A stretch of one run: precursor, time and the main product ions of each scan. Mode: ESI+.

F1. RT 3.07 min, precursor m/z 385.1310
{121.027; 7 | 188.972; 4 | 191.073; 4 | 242.060; 5 | 271.059; 5 | 284.068; 8 | 295.063; 15 | 296.066; 5 | 311.094; 22 | 312.092; 4 | 313.069; 14 | 327.087; 10 | 335.093; 4 | 385.129; 100}

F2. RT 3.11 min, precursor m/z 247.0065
{90.903; 22 | 108.914; 14 | 125.002; 27 | 143.013; 33 | 143.982; 13 | 153.893; 17 | 159.008; 100 | 168.918; 40 | 168.993; 45 | 171.907; 44 | 186.930; 57 | 187.005; 56 | 189.916; 16 | 204.941; 18}

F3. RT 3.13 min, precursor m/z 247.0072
{90.903; 14 | 125.001; 12 | 140.998; 14 | 141.071; 7 | 143.012; 36 | 143.983; 25 | 153.894; 31 | 159.008; 100 | 168.919; 29 | 168.992; 21 | 171.905; 32 | 186.928; 51 | 187.002; 49 | 189.918; 12}

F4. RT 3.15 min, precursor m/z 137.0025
{74.013; 6 | 76.984; 6 | 77.985; 22 | 78.009; 6 | 79.023; 6 | 86.004; 29 | 86.992; 90 | 87.930; 8 | 95.009; 100 | 95.999; 83 | 99.005; 13 | 104.014; 72 | 116.008; 22 | 125.010; 9}

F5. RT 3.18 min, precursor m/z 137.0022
{76.997; 3 | 77.987; 13 | 86.002; 17 | 86.992; 57 | 87.928; 2 | 87.998; 6 | 90.002; 4 | 92.984; 2 | 95.009; 100 | 95.999; 39 | 104.015; 33 | 108.015; 2 | 109.986; 3 | 116.007; 8}

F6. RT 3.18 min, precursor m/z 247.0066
{125.004; 12 | 129.070; 15 | 140.999; 18 | 143.013; 54 | 143.985; 40 | 153.892; 36 | 159.009; 100 | 168.919; 30 | 168.991; 39 | 171.904; 73 | 186.928; 83 | 187.003; 91 | 189.915; 19 | 204.939; 21}

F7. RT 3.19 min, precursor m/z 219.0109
{79.060; 4 | 122.986; 3 | 125.975; 5 | 140.997; 14 | 143.935; 5 | 143.981; 6 | 145.015; 3 | 145.978; 3 | 159.008; 100 | 161.000; 3 | 179.022; 4 | 201.083; 5 | 211.034; 3 | 219.013; 11}

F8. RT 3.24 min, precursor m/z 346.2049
{93.067; 14 | 107.049; 18 | 119.085; 17 | 140.067; 12 | 152.076; 15 | 159.042; 12 | 162.095; 16 | 177.074; 18 | 193.114; 12 | 218.155; 37 | 228.140; 15 | 246.150; 100 | 270.201; 13 | 295.139; 17}

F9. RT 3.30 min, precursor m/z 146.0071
{72.936; 41 | 86.003; 40 | 86.995; 41 | 90.045; 20 | 90.949; 25 | 91.057; 14 | 95.011; 100 | 102.954; 20 | 104.016; 33 | 116.010; 24 | 119.085; 19 | 119.916; 16 | 120.939; 18 | 134.919; 13}

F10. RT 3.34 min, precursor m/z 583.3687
{119.086; 62 | 145.103; 54 | 159.117; 41 | 161.133; 51 | 173.134; 36 | 175.151; 34 | 187.148; 43 | 201.163; 62 | 304.190; 100 | 405.315; 89 | 423.326; 35 | 451.319; 100 | 469.332; 60 | 487.344; 72}

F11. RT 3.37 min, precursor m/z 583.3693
{79.017; 82 | 119.085; 47 | 135.119; 44 | 161.098; 83 | 161.134; 44 | 201.168; 49 | 217.158; 91 | 233.156; 75 | 247.132; 71 | 259.171; 46 | 333.204; 100 | 405.316; 58 | 451.319; 58 | 487.343; 45}

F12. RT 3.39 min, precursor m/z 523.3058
{273.147; 100 | 274.150; 12 | 275.161; 4 | 291.157; 15}

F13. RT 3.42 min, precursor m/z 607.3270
{191.144; 2 | 217.162; 3 | 243.132; 4 | 249.149; 4 | 273.146; 26 | 274.143; 3 | 274.156; 3 | 275.164; 14 | 291.154; 2 | 348.163; 2 | 357.168; 100 | 358.170; 10 | 359.181; 7 | 375.179; 22}

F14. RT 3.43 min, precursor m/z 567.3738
{79.020; 100 | 119.086; 12 | 147.118; 19 | 149.132; 14 | 161.133; 12 | 173.134; 13 | 187.147; 13 | 189.165; 23 | 201.164; 23 | 203.179; 12 | 207.175; 19 | 407.329; 17 | 435.327; 30 | 453.339; 37}

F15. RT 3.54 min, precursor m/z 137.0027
{74.107; 6 | 77.985; 35 | 83.014; 7 | 86.002; 44 | 86.992; 82 | 87.995; 6 | 95.008; 80 | 95.998; 69 | 96.999; 13 | 104.015; 100 | 107.002; 11 | 107.989; 6 | 116.007; 44 | 125.008; 8}

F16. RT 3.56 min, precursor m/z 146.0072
{71.926; 15 | 72.935; 12 | 78.001; 18 | 86.001; 76 | 86.993; 100 | 90.919; 12 | 90.948; 18 | 95.009; 62 | 95.996; 54 | 103.990; 12 | 104.014; 72 | 108.957; 23 | 117.905; 15 | 134.919; 18}

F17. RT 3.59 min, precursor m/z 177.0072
{86.003; 22 | 86.996; 9 | 95.008; 100 | 96.002; 36 | 97.005; 11 | 104.014; 58 | 105.011; 12 | 107.997; 16 | 108.994; 8 | 116.006; 25 | 117.004; 23 | 117.999; 15 | 125.011; 14 | 138.002; 9}

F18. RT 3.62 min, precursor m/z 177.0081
{86.003; 32 | 86.999; 17 | 91.054; 11 | 95.010; 100 | 96.007; 30 | 97.002; 14 | 104.015; 33 | 105.016; 13 | 108.994; 7 | 116.005; 28 | 117.005; 18 | 118.001; 8 | 125.009; 9 | 147.007; 10}

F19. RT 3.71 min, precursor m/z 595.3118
{143.085; 20 | 145.100; 18 | 162.063; 26 | 185.133; 65 | 213.126; 41 | 231.139; 91 | 232.141; 23 | 259.111; 30 | 287.094; 45 | 305.106; 100 | 323.118; 27 | 365.175; 19 | 480.745; 21 | 499.217; 19}

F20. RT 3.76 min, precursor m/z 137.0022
{77.988; 19 | 78.986; 8 | 86.003; 46 | 86.956; 11 | 86.992; 100 | 87.910; 7 | 95.010; 64 | 95.079; 8 | 95.998; 100 | 97.003; 18 | 104.014; 47 | 105.016; 10 | 116.005; 26 | 125.012; 12}

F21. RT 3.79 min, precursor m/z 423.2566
{79.053; 12 | 91.054; 19 | 105.069; 16 | 117.071; 80 | 119.086; 18 | 129.072; 19 | 131.086; 35 | 142.077; 11 | 155.086; 16 | 157.103; 28 | 159.119; 100 | 169.102; 14 | 317.223; 13 | 335.235; 14}

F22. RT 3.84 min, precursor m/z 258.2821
{100.113; 12 | 101.952; 100 | 119.960; 28 | 134.902; 19 | 134.955; 16 | 137.973; 18 | 149.017; 20 | 152.965; 19 | 155.985; 31 | 172.953; 12 | 184.128; 22 | 197.975; 74 | 215.985; 16 | 229.002; 13}

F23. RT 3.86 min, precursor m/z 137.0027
{76.997; 28 | 77.984; 16 | 80.012; 11 | 86.992; 89 | 95.011; 100 | 95.999; 51 | 96.988; 8 | 97.004; 33 | 101.010; 8 | 104.014; 47 | 105.010; 11 | 116.006; 32 | 120.965; 20 | 125.011; 10}

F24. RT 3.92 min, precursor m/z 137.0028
{77.989; 61 | 86.081; 12 | 86.992; 100 | 87.999; 14 | 92.860; 10 | 93.898; 10 | 95.009; 64 | 95.998; 91 | 97.005; 11 | 99.006; 10 | 104.012; 33 | 109.987; 13 | 116.004; 50 | 120.003; 13}

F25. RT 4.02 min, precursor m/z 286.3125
{81.016; 18 | 112.989; 6 | 201.988; 5 | 224.012; 10 | 227.096; 8 | 227.127; 13 | 239.102; 14 | 245.099; 6 | 255.065; 6 | 259.110; 7 | 286.312; 100}

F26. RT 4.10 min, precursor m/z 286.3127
{109.955; 8 | 123.986; 10 | 128.062; 12 | 136.105; 13 | 153.017; 7 | 154.958; 9 | 184.005; 8 | 188.102; 15 | 193.039; 9 | 193.967; 13 | 231.091; 6 | 268.299; 8 | 286.311; 100}

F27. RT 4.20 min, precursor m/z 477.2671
{143.086; 29 | 155.086; 49 | 157.102; 73 | 159.117; 56 | 169.102; 56 | 183.117; 100 | 197.132; 25 | 211.113; 32 | 225.128; 37 | 229.124; 43 | 271.133; 81 | 317.139; 37 | 413.247; 89 | 415.262; 44}

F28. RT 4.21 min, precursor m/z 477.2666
{105.071; 34 | 143.087; 39 | 157.101; 62 | 159.119; 68 | 169.103; 40 | 183.118; 100 | 211.113; 41 | 225.130; 35 | 229.124; 42 | 271.135; 54 | 317.139; 39 | 413.249; 78 | 415.265; 39 | 441.243; 32}

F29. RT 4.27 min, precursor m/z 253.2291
{79.022; 15 | 139.925; 14 | 141.922; 8 | 149.912; 8 | 150.922; 7 | 155.063; 11 | 158.998; 9 | 159.897; 18 | 174.913; 8 | 177.892; 10 | 188.926; 22 | 192.939; 7 | 201.059; 6 | 253.228; 100}

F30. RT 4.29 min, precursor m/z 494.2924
{105.071; 31 | 145.102; 27 | 155.086; 31 | 157.099; 31 | 159.118; 100 | 161.134; 59 | 183.117; 79 | 211.112; 48 | 229.123; 45 | 271.131; 35 | 299.128; 26 | 413.254; 35 | 431.256; 45 | 441.246; 31}

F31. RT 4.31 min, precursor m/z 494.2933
{117.069; 48 | 142.080; 67 | 143.085; 79 | 157.099; 51 | 159.117; 89 | 161.135; 100 | 169.099; 74 | 183.116; 95 | 201.129; 69 | 211.112; 74 | 225.129; 60 | 240.237; 95 | 431.264; 60 | 477.264; 82}

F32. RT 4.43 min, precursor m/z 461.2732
{105.073; 34 | 129.071; 23 | 131.086; 36 | 143.087; 28 | 157.101; 50 | 159.117; 94 | 173.132; 17 | 185.132; 24 | 197.136; 17 | 209.134; 25 | 225.044; 24 | 415.264; 100 | 416.267; 19 | 443.259; 21}

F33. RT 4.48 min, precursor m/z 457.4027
{85.102; 6 | 110.061; 5 | 116.072; 6 | 128.070; 7 | 146.081; 9 | 183.177; 10 | 226.215; 5 | 228.194; 3 | 240.195; 8 | 240.233; 100 | 241.238; 11 | 327.282; 9 | 345.274; 7 | 457.403; 59}

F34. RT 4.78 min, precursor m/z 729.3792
{159.122; 1 | 181.086; 1 | 252.112; 4 | 253.119; 4 | 271.125; 1 | 323.132; 1 | 337.141; 1 | 338.145; 1 | 341.136; 2 | 428.272; 1 | 667.372; 1 | 685.389; 2 | 686.406; 2 | 729.380; 100}

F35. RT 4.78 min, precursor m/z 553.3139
{79.019; 5 | 225.045; 10 | 251.048; 96 | 252.054; 12 | 299.063; 6 | 307.061; 6 | 307.108; 40 | 355.077; 7 | 363.170; 100 | 364.176; 9 | 419.234; 66 | 420.240; 6 | 475.299; 38 | 476.302; 7}

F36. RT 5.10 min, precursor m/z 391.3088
{77.004; 1 | 79.019; 10 | 89.039; 1 | 95.013; 2 | 97.046; 2 | 107.047; 2 | 109.007; 2 | 117.071; 1 | 123.107; 2 | 145.106; 2 | 149.021; 1 | 254.275; 1 | 326.902; 2 | 391.305; 100}

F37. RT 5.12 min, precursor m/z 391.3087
{75.028; 2 | 77.002; 1 | 79.021; 12 | 95.014; 5 | 96.995; 1 | 97.033; 2 | 99.082; 2 | 113.074; 1 | 117.074; 3 | 149.023; 4 | 204.956; 1 | 312.338; 3 | 313.341; 3 | 391.307; 100}

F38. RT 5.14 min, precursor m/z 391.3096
{79.019; 10 | 89.006; 1 | 101.041; 1 | 101.059; 1 | 131.088; 1 | 141.008; 1 | 196.928; 2 | 284.785; 1 | 288.242; 1 | 319.098; 2 | 337.931; 1 | 349.188; 1 | 388.743; 1 | 391.307; 100}

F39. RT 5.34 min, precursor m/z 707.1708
{73.042; 1 | 92.055; 1 | 223.064; 1 | 225.064; 1 | 299.069; 1 | 300.054; 1 | 301.075; 1 | 302.064; 1 | 357.062; 1 | 358.067; 1 | 359.076; 1 | 431.088; 1 | 433.082; 1 | 707.172; 100}

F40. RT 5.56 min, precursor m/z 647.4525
{80.948; 1 | 135.006; 1 | 140.053; 1 | 160.100; 1 | 239.079; 1 | 384.353; 1 | 405.187; 1 | 423.202; 3 | 517.311; 1 | 535.283; 1 | 535.327; 10 | 536.327; 4 | 547.155; 1 | 647.452; 100}

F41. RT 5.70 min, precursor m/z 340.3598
{111.115; 3 | 116.109; 2 | 122.036; 3 | 123.046; 2 | 126.928; 2 | 142.156; 2 | 240.765; 4 | 256.270; 3 | 273.115; 2 | 305.210; 4 | 340.358; 100}

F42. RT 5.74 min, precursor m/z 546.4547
{159.118; 3 | 208.172; 2 | 282.316; 100 | 283.319; 16 | 298.310; 12 | 299.315; 3 | 362.341; 6 | 502.463; 7 | 503.466; 3 | 546.453; 38}

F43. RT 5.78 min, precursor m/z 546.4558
{105.072; 4 | 131.089; 4 | 159.113; 4 | 208.169; 3 | 209.092; 3 | 280.301; 3 | 282.317; 100 | 283.320; 28 | 298.311; 16 | 362.339; 9 | 363.350; 4 | 502.462; 9 | 503.481; 3 | 546.453; 46}

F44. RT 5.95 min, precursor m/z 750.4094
{147.115; 2 | 331.146; 3 | 387.209; 2 | 487.175; 2 | 489.167; 2 | 693.352; 14 | 694.360; 6 | 695.352; 5 | 709.383; 100 | 710.386; 37 | 711.381; 31 | 712.382; 4}

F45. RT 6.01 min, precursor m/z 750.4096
{147.117; 2 | 331.144; 4 | 333.070; 4 | 387.210; 4 | 487.181; 4 | 653.318; 2 | 693.351; 14 | 694.355; 7 | 695.349; 4 | 709.384; 100 | 710.386; 36 | 711.383; 31 | 712.385; 5}

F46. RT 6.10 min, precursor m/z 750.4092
{147.118; 4 | 331.149; 4 | 387.211; 3 | 487.181; 2 | 693.351; 11 | 694.352; 5 | 695.353; 6 | 696.352; 3 | 709.385; 100 | 710.386; 35 | 711.385; 36 | 712.396; 3}

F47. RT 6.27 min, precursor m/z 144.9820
{98.950; 17 | 116.952; 6 | 121.966; 100 | 131.945; 7 | 131.963; 16 | 133.958; 4 | 134.062; 2}

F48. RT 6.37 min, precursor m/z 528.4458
{105.045; 4 | 105.075; 4 | 117.070; 9 | 131.083; 4 | 145.104; 4 | 156.098; 3 | 159.118; 9 | 184.888; 3 | 185.136; 4 | 282.316; 56 | 283.322; 14 | 298.311; 19 | 304.196; 3 | 528.443; 100}

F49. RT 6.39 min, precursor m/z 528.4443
{90.974; 9 | 105.075; 5 | 117.072; 7 | 118.075; 4 | 129.070; 5 | 145.099; 5 | 159.120; 16 | 185.136; 5 | 226.952; 7 | 282.317; 50 | 283.318; 17 | 298.313; 11 | 304.197; 5 | 528.442; 100}

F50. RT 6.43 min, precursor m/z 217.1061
{80.946; 19 | 82.939; 12 | 92.901; 10 | 93.046; 11 | 94.898; 12 | 96.894; 7 | 116.974; 7 | 130.924; 6 | 135.899; 7 | 136.137; 5 | 143.983; 11 | 153.937; 8 | 217.109; 100}

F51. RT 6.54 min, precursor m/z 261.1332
{82.942; 4 | 116.973; 5 | 121.064; 7 | 130.078; 5 | 132.919; 5 | 151.115; 4 | 152.980; 7 | 170.999; 20 | 192.875; 6 | 194.013; 17 | 210.888; 9 | 228.894; 4 | 246.905; 4 | 261.132; 100}

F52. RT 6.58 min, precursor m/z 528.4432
{90.978; 3 | 129.069; 3 | 131.086; 8 | 156.981; 3 | 157.100; 3 | 158.967; 3 | 159.118; 9 | 160.121; 3 | 282.315; 100 | 283.318; 14 | 298.310; 54 | 299.314; 7 | 322.310; 5 | 528.447; 70}

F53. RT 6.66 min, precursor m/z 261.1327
{91.049; 3 | 116.971; 2 | 119.047; 4 | 123.049; 3 | 126.969; 3 | 133.063; 2 | 148.964; 3 | 156.963; 2 | 156.981; 4 | 161.095; 3 | 171.000; 11 | 219.125; 3 | 228.890; 6 | 261.132; 100}

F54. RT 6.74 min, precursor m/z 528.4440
{90.977; 6 | 119.086; 2 | 131.087; 3 | 133.100; 4 | 144.095; 2 | 156.987; 2 | 159.118; 11 | 282.316; 72 | 283.323; 14 | 292.959; 2 | 298.313; 6 | 362.344; 2 | 484.451; 4 | 528.444; 100}

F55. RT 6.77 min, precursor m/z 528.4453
{85.052; 4 | 90.975; 17 | 105.072; 8 | 131.086; 5 | 145.102; 7 | 158.966; 10 | 186.138; 5 | 189.016; 5 | 210.109; 5 | 259.058; 4 | 282.316; 82 | 283.324; 5 | 484.467; 6 | 528.443; 100}

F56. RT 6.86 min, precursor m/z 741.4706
{307.112; 10 | 327.078; 24 | 383.143; 49 | 439.204; 62 | 440.204; 17 | 495.267; 96 | 496.268; 33 | 551.333; 47 | 552.338; 17 | 607.396; 76 | 608.398; 30 | 663.458; 100 | 664.463; 37 | 685.437; 11}

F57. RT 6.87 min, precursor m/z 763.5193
{101.072; 100 | 102.067; 4 | 102.128; 29 | 163.000; 3 | 685.441; 12 | 686.444; 4 | 763.526; 8}

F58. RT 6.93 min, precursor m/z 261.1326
{90.974; 10 | 96.082; 4 | 105.040; 5 | 107.969; 5 | 116.984; 5 | 126.949; 5 | 128.061; 5 | 133.059; 8 | 147.083; 5 | 152.996; 5 | 153.961; 5 | 194.010; 18 | 228.894; 12 | 261.131; 100}

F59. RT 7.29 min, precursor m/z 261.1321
{79.054; 5 | 91.057; 9 | 104.905; 6 | 105.066; 6 | 107.046; 10 | 116.969; 5 | 117.073; 7 | 131.052; 8 | 146.070; 5 | 161.095; 5 | 170.996; 13 | 238.007; 6 | 245.145; 6 | 261.130; 100}

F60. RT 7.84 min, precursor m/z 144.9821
{86.997; 24 | 90.950; 6 | 94.947; 7 | 96.989; 6 | 103.943; 17 | 108.940; 7 | 113.948; 8 | 115.967; 6 | 117.014; 18 | 118.967; 21 | 121.966; 100 | 128.965; 9 | 131.961; 36 | 132.915; 6}

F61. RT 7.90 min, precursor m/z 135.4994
{70.955; 20 | 71.930; 21 | 72.937; 39 | 76.995; 9 | 77.988; 29 | 86.002; 18 | 86.993; 73 | 90.949; 65 | 95.010; 100 | 96.000; 67 | 104.015; 46 | 108.960; 29 | 109.025; 9 | 116.931; 9}

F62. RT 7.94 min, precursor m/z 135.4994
{71.930; 12 | 71.957; 12 | 72.934; 35 | 77.002; 11 | 77.985; 19 | 78.059; 11 | 86.003; 15 | 86.993; 48 | 90.943; 22 | 95.009; 100 | 96.000; 56 | 100.941; 19 | 108.960; 54 | 116.005; 16}

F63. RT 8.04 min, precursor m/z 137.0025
{76.998; 8 | 77.988; 23 | 86.002; 23 | 86.992; 83 | 87.927; 7 | 87.996; 10 | 95.009; 100 | 95.999; 74 | 97.007; 16 | 102.953; 7 | 104.015; 38 | 116.007; 34 | 116.992; 6 | 125.012; 8}

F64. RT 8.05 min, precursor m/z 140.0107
{76.964; 7 | 78.997; 29 | 80.992; 30 | 97.008; 100 | 99.005; 91 | 106.955; 8 | 106.992; 8 | 110.011; 21 | 117.013; 14 | 118.989; 14 | 124.963; 30 | 125.952; 8 | 125.973; 22 | 126.982; 11}

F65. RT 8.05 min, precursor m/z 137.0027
{74.976; 9 | 76.997; 8 | 77.987; 12 | 86.002; 30 | 86.992; 77 | 95.010; 95 | 95.999; 100 | 97.004; 5 | 102.951; 8 | 104.014; 32 | 107.003; 6 | 116.006; 38 | 118.946; 6 | 125.012; 12}

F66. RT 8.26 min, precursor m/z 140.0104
{78.994; 30 | 88.966; 10 | 88.990; 11 | 97.008; 100 | 99.004; 35 | 101.994; 16 | 110.010; 10 | 116.994; 7 | 117.019; 9 | 122.987; 5 | 124.964; 20 | 125.975; 7 | 131.998; 5 | 135.953; 6}

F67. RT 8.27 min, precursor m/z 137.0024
{73.980; 7 | 77.985; 22 | 86.004; 8 | 86.994; 84 | 87.928; 8 | 95.009; 100 | 96.000; 49 | 102.953; 22 | 104.015; 33 | 105.003; 14 | 107.992; 8 | 108.012; 11 | 116.003; 16 | 125.009; 9}

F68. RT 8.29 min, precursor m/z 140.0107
{78.995; 33 | 80.992; 22 | 88.991; 12 | 89.987; 10 | 94.972; 11 | 96.001; 11 | 97.007; 100 | 99.004; 45 | 104.963; 10 | 116.976; 15 | 119.015; 20 | 124.996; 18 | 125.961; 13 | 126.959; 16}

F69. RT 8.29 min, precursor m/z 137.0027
{74.977; 8 | 77.988; 26 | 78.984; 7 | 85.988; 9 | 86.003; 42 | 86.993; 75 | 87.987; 8 | 94.985; 8 | 95.009; 100 | 95.102; 7 | 96.000; 62 | 97.003; 9 | 103.995; 8 | 104.015; 55}

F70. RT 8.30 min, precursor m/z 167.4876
{72.938; 20 | 79.020; 16 | 91.984; 14 | 97.009; 20 | 100.000; 36 | 101.998; 68 | 108.017; 20 | 109.006; 30 | 120.942; 14 | 123.991; 19 | 134.919; 37 | 134.957; 100 | 152.932; 17 | 152.969; 48}

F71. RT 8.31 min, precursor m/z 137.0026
{77.000; 10 | 77.987; 16 | 86.003; 33 | 86.991; 44 | 87.999; 5 | 95.008; 67 | 96.000; 100 | 97.005; 13 | 99.008; 8 | 104.014; 42 | 107.003; 7 | 107.990; 9 | 116.006; 25 | 125.011; 12}

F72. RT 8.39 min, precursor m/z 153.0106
{72.936; 15 | 78.995; 29 | 79.020; 16 | 90.947; 14 | 97.008; 100 | 101.013; 37 | 104.995; 14 | 109.010; 10 | 110.018; 18 | 123.010; 26 | 140.980; 19 | 141.019; 16 | 141.989; 14 | 150.954; 10}

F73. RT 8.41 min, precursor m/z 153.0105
{72.937; 19 | 78.995; 37 | 90.947; 26 | 97.008; 100 | 101.012; 23 | 104.996; 10 | 108.959; 14 | 108.990; 15 | 118.015; 10 | 123.008; 16 | 140.977; 18 | 141.016; 10 | 141.988; 13 | 150.955; 15}

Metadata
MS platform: Maxis II HD Bruker q-TOF
Run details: run type: standard
Title: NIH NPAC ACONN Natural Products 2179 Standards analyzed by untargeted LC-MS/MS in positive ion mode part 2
